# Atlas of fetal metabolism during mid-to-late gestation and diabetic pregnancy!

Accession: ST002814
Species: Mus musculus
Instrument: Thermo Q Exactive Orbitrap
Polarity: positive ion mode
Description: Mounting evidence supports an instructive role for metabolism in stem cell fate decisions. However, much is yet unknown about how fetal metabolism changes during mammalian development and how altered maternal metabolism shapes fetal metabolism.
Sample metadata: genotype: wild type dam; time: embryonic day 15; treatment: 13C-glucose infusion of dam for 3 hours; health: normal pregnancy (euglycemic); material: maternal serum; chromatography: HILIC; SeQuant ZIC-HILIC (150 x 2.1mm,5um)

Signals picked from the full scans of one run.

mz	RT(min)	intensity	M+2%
476.8447	16.88	5.2e4	-
300.8489	16.88	5.0e4	-
734.6958	16.88	5.0e4	-
144.9516	16.88	4.9e4	-
510.7400	16.88	4.8e4	-
802.7037	16.88	4.5e4	-
392.8621	16.88	4.5e4	-
880.6778	16.88	4.5e4	-
514.8009	16.88	4.4e4	-
160.9132	16.88	4.0e4	-
240.8852	16.88	4.0e4	-
746.7121	16.88	3.8e4	-
452.8002	16.88	3.2e4	-
818.6760	16.88	3.2e4	-
286.8729	16.88	3.2e4	-
677.7614	16.88	3.1e4	-
572.7394	16.88	3.1e4	-
688.7518	16.88	2.9e4	-
740.7020	16.88	2.8e4	-
635.7707	16.88	2.8e4	-
81.9881	16.88	2.0e4	-
590.7764	16.93	2.8e5	-
406.8385	16.93	2.5e5	-
144.8799	16.93	2.2e5	-
382.7941	16.93	1.9e5	-
612.7581	16.93	1.8e5	-
79.9900	16.93	1.6e5	-
144.9325	16.93	1.2e5	-
324.8285	16.93	1.2e5	-
528.7763	16.93	1.1e5	-
430.8180	16.93	1.1e5	-
592.7746	16.93	9.4e4	-
674.7583	16.93	8.8e4	-
324.8543	16.93	8.6e4	-
222.9009	16.93	8.4e4	-
404.7758	16.93	7.6e4	-
164.8970	16.93	7.2e4	-
758.7398	16.93	6.9e4	-
384.7919	16.93	5.8e4	-
144.9139	16.93	5.2e4	-
